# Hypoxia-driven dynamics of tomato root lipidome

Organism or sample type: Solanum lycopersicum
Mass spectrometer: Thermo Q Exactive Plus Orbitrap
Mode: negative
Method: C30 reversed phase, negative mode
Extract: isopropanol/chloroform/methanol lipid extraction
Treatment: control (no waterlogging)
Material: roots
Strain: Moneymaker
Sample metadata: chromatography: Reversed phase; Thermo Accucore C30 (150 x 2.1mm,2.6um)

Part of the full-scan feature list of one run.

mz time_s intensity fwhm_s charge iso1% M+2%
144.9161 2321 1.3e5 22 - - -
116.9692 2321 1.0e5 25 - - -
150.8884 2321 9.7e4 45 - - -
144.9803 2321 9.5e4 22 - - -
306.9063 2321 6.9e4 35 - - -
344.8515 2321 6.3e4 37 - - -
159.0409 2321 5.4e4 14 - - -
362.8755 2322 1.5e5 48 1 29 -
196.8847 2322 6.2e4 22 - - -
202.9283 2322 5.3e4 25 - - -
274.8958 2324 4.9e5 37 - - -
115.9235 2324 2.2e5 86 - - -
116.9237 2324 1.8e5 11 - - -
193.9306 2324 1.6e5 22 - - -
116.9676 2324 1.5e5 22 - - -
300.7842 2324 1.3e5 53 - - -
307.8809 2324 1.3e5 41 - - -
275.8957 2324 1.1e5 27 - - -
260.9049 2324 1.0e5 21 - - -
229.8536 2324 8.5e4 37 - - -
103.9298 2324 8.1e4 40 - - -
351.9071 2324 6.5e4 11 - - -
117.9315 2324 5.8e4 40 - - -
256.9062 2325 4.9e5 64 - - -
242.9056 2325 2.7e5 37 - - -
418.8763 2325 1.3e5 67 - - -
161.9175 2325 1.1e5 38 - - -
257.8565 2325 7.6e4 46 - - -
128.9273 2327 2.4e5 14 - - -
115.8786 2327 2.1e5 32 - - -
116.8863 2327 1.3e5 21 - - -
144.9280 2327 1.2e5 48 - - -
243.9058 2327 8.6e4 30 - - -
260.8436 2327 8.1e4 37 - - -
158.9090 2327 6.3e4 32 - - -
469.7811 2327 5.2e4 17 - - -
144.8653 2329 1.2e5 30 - - -
307.9044 2329 8.8e4 44 - - -
132.8722 2329 6.4e4 51 - - -
415.8813 2329 6.3e4 41 - - -
147.9200 2330 5.3e5 8 - - -
228.8534 2330 3.1e5 52 - - -
101.9227 2330 1.9e5 45 - - -
132.9169 2330 6.7e4 11 - - -
115.9227 2332 1.7e5 59 - - -
215.8590 2332 7.5e4 19 - - -
148.9177 2333 4.3e5 37 - - -
218.8520 2333 2.1e5 57 - - -
245.8486 2333 1.3e5 60 - - -
319.7770 2333 1.0e5 32 - - -
148.9379 2335 2.8e5 52 - - -
358.8261 2335 1.6e5 38 - - -
144.9175 2337 1.2e5 75 - - -
144.9283 2337 1.2e5 32 - - -
201.8487 2337 7.2e4 16 - - -
219.8516 2337 5.3e4 38 - - -
115.9594 2338 2.1e5 22 - - -
144.9782 2338 1.2e5 14 - - -
116.8873 2338 6.7e4 11 - - -
132.9714 2338 6.3e4 46 - - -
318.7790 2338 5.4e4 52 - - -
115.9263 2338 5.3e4 29 - - -
336.9126 2340 6.9e4 70 - - -
214.8588 2341 3.3e5 70 - - -
193.9307 2341 1.6e5 32 1 19 -
100.9647 2343 5.4e4 54 - - -
419.8759 2344 5.8e4 16 - - -
100.9245 2346 4.8e5 11 - - -
115.9151 2346 2.0e5 22 - - -
315.7712 2346 8.3e4 53 - - -
130.9277 2352 4.7e5 16 - - -
158.9676 2352 5.6e4 17 - - -
115.9155 2354 1.9e5 24 - - -
116.9237 2354 1.6e5 48 - - -
189.9308 2356 5.2e4 70 - - -
132.9269 2359 6.6e4 41 - - -
115.9605 2360 2.0e5 22 - - -
112.9978 2362 9.4e4 59 - - -
178.9481 2362 5.9e4 30 - - -
115.9150 2364 1.8e5 16 - - -
193.9306 2364 1.1e5 22 - - -
144.8661 2364 1.0e5 37 - - -
132.9169 2364 6.0e4 37 - - -
158.9675 2364 5.9e4 25 - - -
132.8725 2364 5.2e4 94 - - -
115.9158 2367 1.6e5 16 - - -
144.9786 2372 1.2e5 64 - - -
115.9594 2373 1.8e5 22 - - -
113.0231 2373 1.5e5 14 - - -
116.9680 2373 9.1e4 59 - - -
132.9273 2375 6.8e4 53 - - -
115.8795 2378 1.7e5 10 - - -
115.9148 2378 1.6e5 17 - - -
144.8665 2378 1.1e5 10 - - -
116.9314 2379 1.0e5 60 - - -
132.9718 2381 5.2e4 48 - - -
116.9237 2383 1.3e5 51 - - -
115.8784 2386 1.7e5 9 - - -
148.9379 2387 1.8e5 51 - - -
112.9448 2387 6.0e4 42 - - -
112.9881 2389 6.0e4 47 - - -
130.9277 2392 4.1e5 14 - - -
112.9978 2392 8.3e4 71 - - -
115.9153 2394 1.8e5 32 - - -
115.9158 2394 1.7e5 6 - - -
193.9318 2399 8.2e4 9 - - -
115.8794 2404 1.7e5 35 - - -
193.9307 2404 1.1e5 58 - - -
130.9277 2405 3.9e5 21 - - -
115.9151 2407 1.6e5 15 - - -
176.9124 2412 1.1e5 6 - - -
115.9155 2413 1.9e5 25 - - -
115.9276 2413 5.4e4 13 - - -
100.9245 2422 4.1e5 18 - - -
144.9792 2427 1.0e5 28 - - -
115.9152 2429 1.5e5 28 - - -
144.9166 2429 1.0e5 9 - - -
132.9272 2429 5.3e4 52 - - -
144.9285 2431 1.1e5 19 - - -
100.9245 2433 4.2e5 6 - - -
115.9156 2433 1.5e5 18 - - -
174.0844 2433 8.4e4 6 - - -
115.8789 2435 1.6e5 12 - - -
101.9400 2444 1.5e5 145 - - -
144.9283 2444 1.0e5 17 - - -
130.9277 2446 4.1e5 31 - - -
144.9273 2449 7.9e4 14 - - -
